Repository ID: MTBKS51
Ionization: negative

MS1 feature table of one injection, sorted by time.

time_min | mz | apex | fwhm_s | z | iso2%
3.15 | 521.003 | 7.1e0 | 5 | - | -
3.15 | 173.874 | 6.1e0 | 3 | - | -
3.15 | 445.128 | 5.3e0 | 5 | - | -
3.15 | 229.021 | 5.1e0 | 2 | - | -
3.15 | 100.929 | 3.0e0 | 6 | - | -
3.17 | 158.938 | 1.2e1 | 4 | - | -
3.18 | 174.883 | 5.1e0 | 3 | - | -
3.18 | 161.042 | 4.1e0 | 3 | - | -
3.19 | 494.082 | 1.9e1 | 2 | - | -
3.19 | 102.948 | 1.3e1 | 5 | - | -
3.19 | 134.990 | 1.0e1 | 5 | - | -
3.21 | 373.039 | 2.8e1 | 4 | - | -
3.22 | 109.031 | 2.1e1 | 3 | - | -
3.22 | 223.066 | 1.1e1 | 3 | - | -
3.22 | 666.122 | 4.1e0 | 5 | - | -
3.23 | 161.080 | 1.6e1 | 3 | - | -
3.26 | 100.930 | 4.1e0 | 4 | - | -
3.26 | 186.873 | 3.0e0 | 4 | - | -
3.27 | 173.870 | 1.1e1 | 8 | - | -
3.28 | 206.976 | 1.5e1 | 3 | - | -
3.28 | 117.939 | 4.1e0 | 5 | - | -
3.29 | 102.951 | 1.7e1 | 9 | - | -
3.29 | 429.141 | 9.1e0 | 4 | - | -
3.30 | 183.016 | 1.5e1 | 7 | - | -
3.31 | 112.992 | 4.7e0 | 5 | - | -
3.31 | 235.930 | 4.1e0 | 5 | - | -
3.32 | 103.921 | 1.1e1 | 9 | - | -
3.32 | 128.934 | 5.1e0 | 5 | - | -
3.34 | 115.920 | 6.1e0 | 6 | - | -
3.35 | 178.982 | 1.0e1 | 4 | - | -
3.36 | 380.038 | 2.0e1 | 3 | - | -
3.36 | 102.953 | 1.7e1 | 4 | - | -
3.37 | 784.166 | 3.1e1 | 5 | - | -
3.39 | 152.897 | 2.5e1 | 6 | - | -
3.39 | 478.100 | 2.1e1 | 4 | - | -
3.39 | 595.030 | 9.1e0 | 4 | - | -
3.40 | 642.987 | 2.5e1 | 4 | - | -
3.41 | 274.989 | 3.3e1 | 4 | - | -
3.41 | 921.085 | 3.3e1 | 3 | 1 | -
3.41 | 898.115 | 3.1e1 | 2 | - | -
3.41 | 1046.012 | 2.5e1 | 3 | - | -
3.41 | 1402.124 | 2.1e1 | 2 | - | -
3.41 | 868.078 | 2.1e1 | 3 | - | -
3.41 | 502.981 | 2.0e1 | 6 | - | -
3.41 | 869.095 | 1.8e1 | 3 | - | -
3.41 | 344.915 | 1.5e1 | 3 | - | -
3.41 | 504.969 | 1.1e1 | 5 | - | -
3.42 | 465.061 | 3.3e1 | 5 | - | -
3.42 | 446.263 | 3.2e1 | 2 | - | -
3.42 | 489.031 | 3.1e1 | 5 | - | -
3.42 | 929.122 | 2.4e1 | 3 | - | -
3.42 | 311.932 | 2.0e1 | 3 | - | -
3.42 | 542.996 | 1.2e1 | 5 | - | -
3.45 | 208.038 | 2.7e1 | 3 | - | -
3.47 | 277.131 | 1.9e1 | 4 | - | -
3.48 | 551.173 | 3.5e1 | 5 | - | -
3.48 | 102.948 | 1.3e1 | 4 | - | -
3.48 | 262.859 | 6.9e0 | 3 | - | -
3.48 | 581.185 | 8.9e0 | 4 | - | -
3.49 | 162.896 | 6.1e0 | 3 | - | -
3.50 | 160.043 | 3.6e1 | 2 | - | -
3.51 | 784.156 | 2.7e1 | 19 | - | -
3.53 | 494.094 | 2.1e1 | 3 | - | -
3.55 | 118.992 | 7.1e0 | 8 | - | -
3.55 | 125.903 | 4.1e0 | 3 | - | -
3.56 | 293.129 | 1.7e1 | 2 | - | -
3.57 | 183.018 | 1.7e1 | 6 | - | -
3.57 | 206.978 | 1.1e1 | 6 | - | -
3.57 | 135.043 | 5.1e0 | 4 | - | -
3.58 | 785.172 | 1.4e1 | 6 | - | -
3.59 | 448.066 | 2.8e1 | 2 | - | -
3.59 | 545.982 | 1.0e1 | 3 | - | -
3.59 | 551.179 | 9.1e0 | 3 | - | -
3.60 | 609.162 | 3.1e1 | 3 | - | -
3.61 | 443.133 | 5.1e0 | 4 | - | -
3.62 | 492.117 | 2.3e1 | 5 | - | -
3.62 | 160.848 | 3.0e0 | 5 | - | -
3.63 | 144.890 | 3.0e0 | 2 | - | -
3.64 | 315.039 | 2.6e1 | 3 | - | -
3.64 | 462.042 | 1.4e1 | 2 | - | -
3.64 | 463.055 | 1.2e1 | 3 | - | -
3.66 | 116.930 | 3.1e1 | 31 | - | -
3.66 | 102.953 | 1.8e1 | 13 | - | -
3.66 | 147.892 | 4.1e0 | 6 | - | -
3.68 | 103.923 | 1.2e1 | 2 | - | -
3.69 | 145.936 | 7.1e0 | 9 | - | -
3.70 | 247.066 | 3.0e1 | 3 | - | -
3.70 | 510.101 | 1.7e1 | 3 | - | -
3.71 | 190.926 | 8.1e0 | 5 | - | -
3.71 | 112.986 | 5.1e0 | 5 | - | -
3.72 | 448.054 | 1.3e1 | 4 | - | -
3.74 | 501.136 | 1.7e1 | 3 | - | -
3.75 | 385.122 | 3.6e1 | 4 | - | -
3.75 | 870.114 | 1.5e1 | 3 | - | -
3.75 | 871.135 | 1.0e1 | 3 | - | -
3.75 | 224.074 | 8.9e0 | 3 | - | -
3.75 | 101.026 | 1.3e1 | 3 | - | -
3.75 | 145.933 | 6.4e0 | 7 | - | -
3.76 | 183.016 | 2.4e1 | 10 | - | -
3.79 | 118.990 | 4.1e0 | 4 | - | -
3.81 | 206.978 | 1.0e1 | 3 | - | -
3.83 | 400.108 | 3.0e1 | 3 | - | -
3.84 | 509.988 | 3.1e1 | 4 | - | -
3.84 | 225.069 | 2.7e1 | 3 | - | -
3.84 | 222.059 | 2.7e1 | 4 | - | -
3.84 | 326.104 | 2.2e1 | 3 | - | -
3.84 | 924.098 | 2.2e1 | 4 | - | -
3.84 | 537.008 | 1.8e1 | 3 | - | -
3.84 | 1311.201 | 1.4e1 | 3 | - | -
3.84 | 797.223 | 1.2e1 | 5 | - | -
3.84 | 499.096 | 1.2e1 | 4 | - | -
3.84 | 524.011 | 8.1e0 | 5 | - | -
3.84 | 386.795 | 6.3e0 | 4 | - | -
3.85 | 277.075 | 3.0e1 | 4 | - | -
3.85 | 529.034 | 3.0e1 | 3 | - | -
3.85 | 896.113 | 2.4e1 | 4 | - | -
3.85 | 515.073 | 2.0e1 | 4 | - | -
3.85 | 785.207 | 1.1e1 | 3 | - | -
3.86 | 447.053 | 3.1e1 | 4 | - | -
3.86 | 511.983 | 3.0e1 | 4 | - | -
3.86 | 536.017 | 2.9e1 | 4 | - | -
3.86 | 484.026 | 2.8e1 | 4 | - | -
3.86 | 486.043 | 2.7e1 | 3 | - | -
3.86 | 638.975 | 1.5e1 | 4 | - | -
3.86 | 520.018 | 2.7e1 | 4 | - | -
3.86 | 372.046 | 2.2e1 | 9 | - | -
3.88 | 115.923 | 1.0e1 | 8 | - | -
3.89 | 757.219 | 2.5e1 | 4 | - | -
3.89 | 162.985 | 8.8e0 | 5 | - | -
3.90 | 753.245 | 1.2e1 | 4 | - | -
3.91 | 134.993 | 1.0e1 | 2 | - | -
3.92 | 487.128 | 1.9e1 | 2 | - | -
3.92 | 547.037 | 3.2e1 | 3 | - | -
3.92 | 527.069 | 2.5e1 | 2 | - | -
3.93 | 519.019 | 1.4e1 | 5 | - | -
3.94 | 953.111 | 1.8e1 | 3 | - | -
3.94 | 876.163 | 1.7e1 | 5 | - | -
3.94 | 345.921 | 1.5e1 | 3 | - | -
3.95 | 501.123 | 2.8e1 | 5 | - | -
3.95 | 183.016 | 1.7e1 | 10 | - | -
3.97 | 739.211 | 2.1e1 | 5 | - | -
3.97 | 839.157 | 1.5e1 | 3 | - | -
3.98 | 531.041 | 2.9e1 | 4 | - | -
3.98 | 771.222 | 2.4e1 | 4 | - | -
3.98 | 581.189 | 1.7e1 | 4 | - | -
3.98 | 871.153 | 7.0e0 | 4 | - | -
3.99 | 769.214 | 2.6e1 | 3 | - | -
3.99 | 306.092 | 9.3e0 | 6 | - | -
4.00 | 121.031 | 2.1e1 | 4 | - | -
4.01 | 795.255 | 1.1e1 | 3 | - | -
4.02 | 223.138 | 3.0e1 | 3 | - | -
4.02 | 813.328 | 2.2e1 | 3 | - | -
4.03 | 161.048 | 3.1e1 | 3 | - | -
4.03 | 797.341 | 2.8e1 | 3 | - | -
4.03 | 153.094 | 2.6e1 | 4 | - | -
4.03 | 440.137 | 7.9e0 | 3 | - | -
4.03 | 103.920 | 6.3e0 | 2 | - | -
4.03 | 973.372 | 2.9e1 | 3 | - | -
4.03 | 784.185 | 1.3e1 | 4 | - | -
4.03 | 503.172 | 1.3e1 | 4 | - | -
4.03 | 604.076 | 1.2e1 | 3 | - | -
4.04 | 162.987 | 1.3e1 | 7 | - | -
4.07 | 879.339 | 1.7e1 | 6 | - | -
4.08 | 387.214 | 1.3e1 | 3 | - | -
4.08 | 134.990 | 8.5e0 | 4 | - | -
4.09 | 206.976 | 1.2e1 | 5 | - | -
4.09 | 103.925 | 9.6e0 | 4 | - | -
4.09 | 115.919 | 9.1e0 | 4 | - | -
4.09 | 100.938 | 5.4e0 | 4 | - | -
4.12 | 534.182 | 2.9e1 | 4 | - | -
4.12 | 747.250 | 2.0e1 | 6 | - | -
4.12 | 757.228 | 1.7e1 | 4 | - | -
4.14 | 551.175 | 3.5e1 | 5 | - | -
4.14 | 683.263 | 2.0e1 | 2 | - | -
4.14 | 389.121 | 8.2e0 | 3 | - | -
4.14 | 267.088 | 3.3e1 | 4 | - | -
4.14 | 648.663 | 3.0e1 | 4 | - | -
4.14 | 784.166 | 8.7e0 | 2 | - | -
4.14 | 813.326 | 5.9e0 | 4 | - | -
4.15 | 1341.347 | 2.8e1 | 5 | - | -
4.15 | 973.392 | 1.1e1 | 3 | - | -
4.16 | 173.876 | 8.6e0 | 4 | - | -
4.17 | 103.922 | 1.0e1 | 7 | - | -
4.18 | 112.987 | 4.1e0 | 9 | - | -
4.20 | 163.043 | 1.7e1 | 4 | - | -
4.20 | 748.108 | 1.1e1 | 3 | - | -
4.20 | 217.852 | 4.1e0 | 4 | - | -
4.21 | 145.936 | 9.1e0 | 4 | - | -
4.21 | 178.980 | 8.1e0 | 3 | - | -
4.21 | 179.039 | 5.1e0 | 3 | - | -
4.23 | 552.197 | 1.7e1 | 8 | - | -
4.24 | 455.092 | 8.1e0 | 6 | - | -
4.24 | 118.994 | 7.0e0 | 4 | - | -
4.25 | 183.018 | 1.7e1 | 12 | - | -
4.25 | 777.273 | 1.5e1 | 3 | - | -
4.25 | 162.986 | 1.0e1 | 5 | - | -
4.25 | 385.120 | 1.7e1 | 5 | - | -
4.25 | 604.095 | 9.1e0 | 4 | - | -
4.25 | 784.064 | 4.1e0 | 3 | - | -
4.26 | 646.070 | 2.6e1 | 3 | - | -
